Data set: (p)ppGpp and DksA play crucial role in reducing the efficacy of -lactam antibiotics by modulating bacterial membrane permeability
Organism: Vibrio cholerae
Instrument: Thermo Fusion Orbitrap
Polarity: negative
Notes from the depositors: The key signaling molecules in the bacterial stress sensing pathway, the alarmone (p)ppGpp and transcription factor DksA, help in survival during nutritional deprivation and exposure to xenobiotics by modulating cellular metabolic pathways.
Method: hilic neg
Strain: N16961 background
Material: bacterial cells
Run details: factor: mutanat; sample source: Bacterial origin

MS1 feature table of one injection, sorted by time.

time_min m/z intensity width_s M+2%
2.92 127.0399 2.6e4 9 -
2.92 221.0932 2.5e4 7 -
2.92 422.1571 2.4e4 7 -
2.92 129.0192 2.4e4 12 -
2.92 278.0883 2.3e4 7 -
2.92 142.0508 2.3e4 12 -
2.92 144.0665 2.2e4 7 -
2.92 173.0455 2.1e4 12 -
2.92 156.0665 2.0e4 9 -
2.92 163.0611 1.9e4 14 -
2.92 292.1304 1.9e4 11 -
2.92 308.0447 1.9e4 7 -
2.92 171.0661 1.8e4 16 -
2.92 228.0515 1.7e4 7 -
2.92 443.2513 1.7e4 7 -
2.92 130.0508 1.6e4 7 -
2.92 116.0715 1.5e4 18 -
2.92 386.2047 1.5e4 11 -
2.92 147.0661 1.3e4 18 -
2.92 179.0197 1.2e4 21 -
2.92 406.1988 1.2e4 7 -
2.92 158.0458 1.0e4 7 -
2.92 185.0091 9.6e3 7 -
2.92 82.0296 7.9e3 14 -
2.92 127.0763 7.4e3 23 -
2.92 190.0179 7.1e3 9 -
2.92 349.0558 6.2e3 12 -
2.95 165.0767 4.1e4 23 -
2.95 315.1676 3.9e4 11 -
2.95 213.9850 2.9e4 7 -
2.95 173.0931 2.9e4 9 -
2.95 184.9494 2.3e4 7 -
2.95 192.0513 2.2e4 18 -
2.95 85.0293 2.1e4 25 -
2.95 230.1147 1.9e4 7 -
2.95 72.9929 1.9e4 18 -
2.95 375.1887 1.9e4 7 -
2.95 212.0565 1.6e4 7 -
2.95 243.0277 1.6e4 21 -
2.95 292.0499 1.5e4 11 -
2.95 249.0254 1.4e4 7 -
2.95 207.0511 1.4e4 14 -
2.95 332.1617 1.4e4 9 -
2.95 224.0565 1.3e4 7 -
2.95 225.0981 1.2e4 18 -
2.95 178.9519 1.2e4 16 -
2.95 429.2357 1.2e4 7 -
2.95 96.0089 1.0e4 46 -
2.95 165.0321 9.4e3 12 -
2.95 234.0985 9.0e3 16 -
2.95 136.0344 8.9e3 48 -
2.95 158.9117 8.2e3 39 -
2.98 507.2212 4.3e4 7 -
2.98 358.1986 3.7e4 11 -
2.98 242.0436 3.7e4 7 -
2.98 297.1532 2.7e4 124 -
2.98 372.2142 2.6e4 9 -
2.98 215.0327 2.5e4 7 -
2.98 287.0554 2.2e4 18 -
2.98 467.2441 1.7e4 46 -
2.98 177.0920 1.2e4 136 -
2.98 279.2331 1.2e4 144 -
2.98 435.1523 8.8e3 16 -
2.98 223.0824 8.4e3 23 -
2.98 169.8771 7.3e3 94 -
2.98 474.2216 5.6e3 48 -
3.01 311.1688 5.5e4 158 -
3.01 191.0561 4.2e4 11 -
3.01 290.9973 2.5e4 7 -
3.01 276.1025 2.3e4 9 -
3.01 362.9328 2.2e4 7 -
3.01 165.0405 2.2e4 18 -
3.01 251.0442 2.2e4 7 -
3.01 216.0878 1.7e4 12 -
3.01 199.0248 1.4e4 14 -
3.01 171.0775 1.4e4 7 -
3.01 141.0669 1.2e4 7 -
3.01 253.0412 1.0e4 7 -
3.01 136.8928 9.4e3 25 -
3.01 114.9801 8.3e3 12 -
3.01 253.0234 8.1e3 7 -
3.01 346.9283 7.6e3 140 -
3.01 390.6555 6.5e3 9 -
3.04 115.0399 4.0e4 14 -
3.04 288.8927 3.5e4 9 -
3.04 177.0040 3.2e4 9 -
3.04 246.0984 3.1e4 9 -
3.04 141.9236 2.9e4 149 -
3.04 296.1002 2.2e4 18 -
3.04 216.9078 2.2e4 11 -
3.04 244.0148 2.1e4 7 -
3.04 340.0723 2.0e4 9 -
3.04 196.9858 2.0e4 9 -
3.04 362.8253 1.8e4 9 -
3.04 153.0668 1.8e4 7 -
3.04 273.0262 1.7e4 7 -
3.04 160.9857 1.7e4 9 -
3.04 316.0190 1.6e4 7 -
3.04 111.0328 1.6e4 18 -
3.04 364.9298 1.5e4 7 -
3.04 290.8901 1.4e4 9 -
3.04 438.7551 1.4e4 9 -
3.04 290.8406 1.3e4 7 -
3.04 436.7579 1.2e4 7 -
3.04 438.8626 1.2e4 7 -
3.04 198.9861 1.1e4 9 -
3.04 410.6242 1.1e4 9 -
3.04 186.9650 1.0e4 7 -
3.04 253.0931 1.0e4 20 -
3.04 254.9682 8.3e3 14 -
3.04 283.7862 7.3e3 7 -
3.04 372.9883 6.4e3 39 -
3.04 205.9709 6.3e3 9 -
3.04 111.0086 4.9e3 11 -
3.04 240.9523 4.9e3 11 -
3.04 688.4926 4.9e3 14 -
3.07 135.9208 5.4e4 12 -
3.07 247.1705 4.7e4 156 -
3.07 132.9463 4.6e4 20 -
3.07 411.1079 4.1e4 14 27
3.07 182.8345 4.0e4 12 -
3.07 345.1781 4.0e4 16 -
3.07 184.8315 3.9e4 12 -
3.07 94.9249 3.8e4 14 -
3.07 119.9468 3.5e4 12 -
3.07 172.0614 3.2e4 14 -
3.07 220.9710 2.5e4 16 -
3.07 146.9658 2.4e4 12 -
3.07 406.6296 2.1e4 11 -
3.07 162.9398 2.0e4 11 -
3.07 408.6269 2.0e4 9 -
3.07 316.7230 1.9e4 11 -
3.07 482.5594 1.8e4 9 -
3.07 336.6915 1.6e4 14 -
3.07 364.8224 1.6e4 7 -
3.07 137.9178 1.6e4 11 -
3.07 134.9433 1.6e4 27 -
3.07 171.0079 1.6e4 9 -
3.07 404.6324 1.5e4 9 -
3.07 484.5567 1.5e4 9 -
3.07 480.5621 1.5e4 9 -
3.07 242.7904 1.4e4 11 -
3.07 314.7259 1.3e4 11 -
3.07 121.9439 1.2e4 11 -
3.07 175.0611 1.2e4 28 -
3.07 464.5875 1.1e4 9 -
3.07 512.6879 1.1e4 7 -
3.07 146.0125 1.1e4 7 -
3.07 262.7589 1.0e4 7 -
3.07 359.7161 9.9e3 9 -
3.07 248.9735 8.6e3 25 -
3.07 540.5179 8.3e3 7 -
3.07 160.9113 8.0e3 44 -
3.07 392.6528 7.7e3 7 -
3.07 139.9754 7.5e3 129 -
3.07 136.9967 7.4e3 90 -
3.07 166.8605 7.1e3 9 -
3.07 293.0032 6.6e3 41 -
3.07 216.9581 6.6e3 7 -
3.07 357.7189 6.3e3 7 -
3.07 418.3260 5.8e3 32 -
3.09 155.0016 5.0e4 163 -
3.09 216.0990 3.4e4 9 -
3.09 98.9667 2.2e4 16 -
3.09 318.7202 1.8e4 9 -
3.09 344.1829 1.8e4 12 -
3.09 135.9708 1.5e4 161 -
3.09 186.8284 1.4e4 11 -
3.09 135.0450 1.3e4 142 -
3.09 267.1464 1.3e4 9 -
3.09 556.4920 1.2e4 7 -
3.09 255.0889 1.2e4 20 -
3.09 183.9685 1.1e4 9 -
3.09 240.7933 1.1e4 14 -
3.09 222.9680 1.0e4 18 -
3.09 122.0327 9.5e3 27 -
3.09 584.1929 9.0e3 12 -
3.09 466.5852 8.9e3 9 -
3.09 185.1547 8.8e3 211 -
3.09 285.7834 8.4e3 9 -
3.09 209.8536 8.2e3 9 -
3.09 198.0408 8.1e3 11 -
3.09 244.7875 7.1e3 9 -
3.09 114.9339 6.8e3 14 -
3.09 361.7133 6.6e3 7 -
3.09 102.0640 5.1e3 46 -
3.09 468.2475 5.1e3 11 -
3.12 237.0916 4.4e4 9 -
3.12 165.0193 4.0e4 25 -
3.12 205.1598 2.9e4 113 -
3.12 242.9855 2.0e4 41 -
3.12 375.1313 1.7e4 21 -
3.12 208.0130 1.1e4 12 -
3.12 331.1625 1.1e4 18 -
3.12 526.8454 1.1e4 12 -
3.12 212.0751 1.0e4 25 -
3.12 600.7781 9.6e3 5 -
3.12 187.0612 9.1e3 9 -
3.12 244.9824 8.4e3 28 -
3.12 524.8481 8.1e3 11 -
3.12 248.0600 7.9e3 9 -
3.12 676.7073 7.8e3 11 -
3.12 95.0249 6.3e3 25 -
3.15 452.9127 3.9e4 27 -
3.15 490.8687 3.8e4 28 -
3.15 450.9155 3.5e4 28 -
3.15 488.8714 2.9e4 32 -
3.15 454.9099 1.7e4 23 -
3.15 418.9335 1.4e4 39 -
3.15 483.0409 1.1e4 7 -
3.15 211.0013 1.1e4 16 -
3.15 126.0171 1.1e4 34 -
3.15 163.0400 1.1e4 21 -
3.15 474.8946 1.0e4 28 -
3.15 378.1672 7.9e3 9 -
3.15 108.0210 7.0e3 83 -
3.15 445.1216 6.8e3 35 -
3.15 207.1391 6.5e3 82 -
3.15 622.7599 4.8e3 12 -
3.18 398.9648 2.1e4 41 -
3.18 267.1203 9.2e3 28 -
3.18 429.0902 8.4e3 23 -
3.18 415.9423 8.0e3 43 -
3.18 434.9416 6.9e3 37 -
3.18 780.9313 5.9e3 27 -
3.21 349.0767 4.5e4 37 -
3.21 647.0609 3.3e4 37 -
3.21 438.9833 2.4e4 39 -
3.21 373.1002 1.4e4 14 -
3.21 646.0674 1.2e4 34 -
3.21 440.9807 1.1e4 39 -
3.21 953.1008 1.1e4 32 -
3.21 500.8977 8.5e3 39 -
3.21 346.9998 8.4e3 37 -
3.21 650.0440 8.1e3 32 -
3.21 636.1060 6.1e3 34 -
3.21 408.9464 5.6e3 34 -
3.21 267.3304 5.4e3 19 -
3.24 449.0121 3.6e4 39 -
3.24 269.0809 2.9e4 39 -
3.24 368.0251 2.2e4 41 -
3.24 367.0488 2.1e4 37 -
3.24 610.0910 1.8e4 35 -
3.24 269.0738 1.7e4 34 -
3.24 564.8012 1.4e4 27 -
3.24 731.0044 9.3e3 34 -
3.24 326.0356 7.8e3 37 -
3.24 733.0019 7.0e3 28 -
3.24 546.9891 5.7e3 32 -
3.24 506.9705 5.7e3 39 -
3.27 683.0197 5.1e4 37 -
3.27 335.0611 3.7e4 35 -
3.27 631.0692 2.4e4 35 -
3.27 463.0278 1.7e4 39 -
3.27 400.9620 1.6e4 37 -
3.27 267.0205 1.5e4 28 -
3.27 344.0068 1.4e4 39 -
3.27 705.0018 1.2e4 35 69
3.27 522.9447 1.1e4 39 -
3.27 669.0427 8.2e3 30 -
3.27 742.9757 7.8e3 27 -
3.27 832.8825 7.7e3 25 -
3.27 508.9291 7.7e3 14 -
3.27 532.9736 7.2e3 35 -
3.27 655.1139 6.0e3 28 -
3.27 385.0092 5.7e3 30 -
3.27 747.0176 5.0e3 16 -
3.30 424.9676 3.3e4 39 54
3.30 758.9495 1.7e4 32 -
3.30 492.8660 1.6e4 32 -
3.30 267.1235 1.3e4 12 -
3.30 498.9003 1.1e4 30 -
3.30 433.0382 1.0e4 35 -
3.30 721.9783 9.5e3 34 -
3.30 361.0090 7.0e3 37 -
3.30 267.0290 6.9e3 16 -
3.30 595.1102 6.3e3 28 -
3.30 798.9026 6.2e3 27 -
3.30 419.0226 5.8e3 30 -
3.30 256.0776 5.6e3 9 -
3.30 236.9712 5.1e3 16 -
3.33 718.9965 2.2e4 35 -
3.33 254.0801 1.8e4 9 -
3.33 327.0293 1.8e4 41 -
3.33 562.8041 1.0e4 32 -
3.33 722.9911 9.3e3 34 -
3.33 512.9158 7.9e3 37 -
3.33 740.9786 6.9e3 23 -
3.33 238.9368 6.4e3 14 -
3.33 93.0092 5.6e3 34 -
3.33 124.0014 5.2e3 92 -
3.33 546.8300 5.0e3 25 -
3.36 685.0167 3.7e4 37 -
3.36 722.9729 2.5e4 35 34
3.36 190.9519 2.2e4 14 -
3.36 756.9523 1.6e4 30 -
3.36 951.1007 1.2e4 32 -
3.36 174.9779 1.1e4 14 -
3.36 868.8599 9.8e3 12 -
3.36 672.3578 8.9e3 32 -
3.36 408.9937 8.7e3 28 -
3.36 277.8610 8.6e3 11 -
3.36 192.9490 7.0e3 12 -
3.36 279.8580 6.9e3 12 -
3.36 917.1221 6.9e3 30 -
3.36 721.9969 6.6e3 18 -
3.36 514.9133 6.6e3 37 -
3.36 572.9189 6.1e3 12 -
3.36 987.0773 5.9e3 23 -
3.39 197.8079 3.4e4 18 -
3.39 423.0562 3.4e4 14 -
3.39 195.8108 2.4e4 21 -
3.39 199.8050 1.4e4 21 -
3.39 496.9887 1.2e4 14 -
3.39 273.0015 9.9e3 9 -
3.39 228.9078 9.2e3 14 -
3.39 461.0122 8.6e3 14 -
3.39 498.9860 6.8e3 14 -
3.39 397.0800 6.6e3 39 -
3.39 407.0825 6.2e3 9 -
3.39 536.9601 6.1e3 32 -
3.39 729.0934 6.0e3 12 -
3.39 870.8564 5.8e3 25 -
3.39 570.9216 5.5e3 11 -
3.39 935.1256 5.5e3 12 -
3.39 703.0224 4.9e3 23 -
3.42 99.0086 4.8e4 19 -
3.42 667.0460 1.1e4 35 -
3.42 459.0331 8.4e3 12 -
3.42 217.9710 7.2e3 12 -
3.42 534.9626 4.9e3 12 -
3.45 173.0567 1.5e4 23 -
3.45 686.0205 9.4e3 35 -
3.45 524.9422 8.6e3 32 -
3.45 705.0195 5.1e3 25 -
3.48 720.9755 2.7e4 37 -
3.48 720.9937 2.3e4 37 -
3.48 152.9957 2.1e4 9 -
3.48 648.0462 1.4e4 35 -
3.48 794.9079 6.9e3 35 -
3.48 219.0986 6.2e3 27 -
3.48 989.0750 5.8e3 25 -
3.51 645.0639 4.8e4 37 -
3.51 649.0405 3.2e4 34 -
3.51 434.9964 2.2e4 37 -
3.51 593.1133 1.9e4 34 -
3.51 796.9052 9.7e3 34 -
3.51 222.0634 9.5e3 30 -
3.51 760.9468 7.8e3 34 -
3.51 952.1031 7.2e3 30 -
3.51 745.0203 7.2e3 30 -
3.51 377.9863 6.7e3 43 -
3.51 192.0513 6.3e3 18 -
3.51 155.0461 5.8e3 19 -
3.51 366.0475 5.0e3 30 -
3.54 611.0840 3.4e4 35 -
3.54 557.1364 2.4e4 34 -
3.54 879.1679 1.8e4 34 -
3.54 353.0333 1.6e4 37 -
3.54 684.0233 1.2e4 34 -
3.54 265.9194 1.1e4 19 -
3.54 268.2356 1.1e4 19 -
3.54 649.0582 7.4e3 34 -
3.54 755.0487 6.2e3 28 -
3.54 741.0332 5.5e3 27 -
3.54 336.0645 4.9e3 34 -
3.57 657.0720 2.4e4 34 -
3.57 267.0336 1.5e4 27 -
3.57 915.1227 1.4e4 32 -
3.57 879.1443 1.2e4 18 -
3.57 598.1504 1.1e4 34 -
3.57 633.0663 9.8e3 34 -
3.57 306.0447 7.6e3 39 -
3.57 641.0980 6.2e3 32 -
3.57 265.0585 4.8e3 34 -
3.60 188.0928 2.5e4 9 -
3.60 352.0383 2.4e4 35 -
3.60 841.1909 2.3e4 25 -
3.60 265.9155 1.4e4 19 -
3.60 953.0774 8.2e3 12 -
3.60 348.9978 8.2e3 39 -
3.60 534.1706 6.3e3 9 -
3.60 447.0537 5.6e3 32 -
3.60 189.0881 5.3e3 18 -
3.63 877.1681 4.2e4 34 -
3.63 803.2356 2.7e4 23 -
3.63 304.0476 2.3e4 37 -
3.63 671.0876 1.9e4 34 -
3.63 267.1152 1.6e4 21 -
3.63 267.1246 1.5e4 18 -
3.63 834.0695 1.3e4 12 -
3.63 839.2121 1.1e4 16 -
3.63 687.0139 1.1e4 34 -
3.63 350.0801 7.4e3 34 -
3.63 861.1941 6.2e3 28 -
3.63 440.1050 5.6e3 7 -
3.63 352.0512 5.5e3 37 -
3.63 191.0210 5.2e3 25 -
3.66 325.0323 5.5e4 39 -
3.66 456.0790 4.5e4 14 -
